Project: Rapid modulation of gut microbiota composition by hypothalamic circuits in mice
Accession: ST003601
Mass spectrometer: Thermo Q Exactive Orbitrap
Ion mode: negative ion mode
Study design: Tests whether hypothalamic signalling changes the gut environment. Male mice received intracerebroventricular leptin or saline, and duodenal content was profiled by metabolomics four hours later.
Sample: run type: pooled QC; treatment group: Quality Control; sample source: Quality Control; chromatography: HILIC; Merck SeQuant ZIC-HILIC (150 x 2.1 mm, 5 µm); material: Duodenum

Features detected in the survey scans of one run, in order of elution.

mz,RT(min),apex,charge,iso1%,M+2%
245.9026,23.87,3.6e4,-,-,-
192.9295,23.93,4.4e5,-,-,-
245.8948,23.98,6.2e5,-,-,-
90.9805,23.98,4.3e5,-,-,-
68.9958,23.98,3.3e5,-,-,-
247.8923,23.98,1.1e5,-,-,-
148.9198,23.98,6.7e4,-,-,-
270.9352,23.98,4.2e4,-,-,-
174.0417,23.98,3.1e4,-,-,-
137.0467,24.03,6.6e4,-,-,-
185.0939,24.03,4.2e4,-,-,-
325.2386,24.03,4.1e4,-,-,-
148.9401,24.03,4.1e4,-,-,-
780.4206,24.03,3.8e4,-,-,-
148.9812,24.03,3.5e4,-,-,-
328.9039,24.09,5.1e4,-,-,-
90.9817,24.14,3.7e5,-,-,-
317.8306,24.14,3.6e4,-,-,-
90.9812,24.19,4.6e5,-,-,-
211.9142,24.19,9.9e4,-,-,-
155.0475,24.19,3.4e4,-,-,-
401.2917,24.19,3.4e4,-,-,-
185.8459,24.25,4.4e4,-,-,-
235.9265,24.25,4.3e4,-,-,-
90.9805,24.30,4.0e5,-,-,-
254.0155,24.30,5.2e4,-,-,-
201.0387,24.30,3.3e4,-,-,-
182.9976,24.35,1.1e5,-,-,-
144.9245,24.35,4.7e4,-,-,-
182.9806,24.41,1.0e5,-,-,-
262.9113,24.41,5.3e4,-,-,-
221.9031,24.41,3.3e4,-,-,-
68.9957,24.46,3.1e5,-,-,-
91.9909,24.46,6.2e4,-,-,-
136.8958,24.51,5.8e4,-,-,-
241.9896,24.51,2.8e4,-,-,-
117.0571,24.57,7.1e4,-,-,-
94.9259,24.57,5.5e4,-,-,-
148.9812,24.57,5.3e4,-,-,-
165.8374,24.62,2.9e4,-,-,-
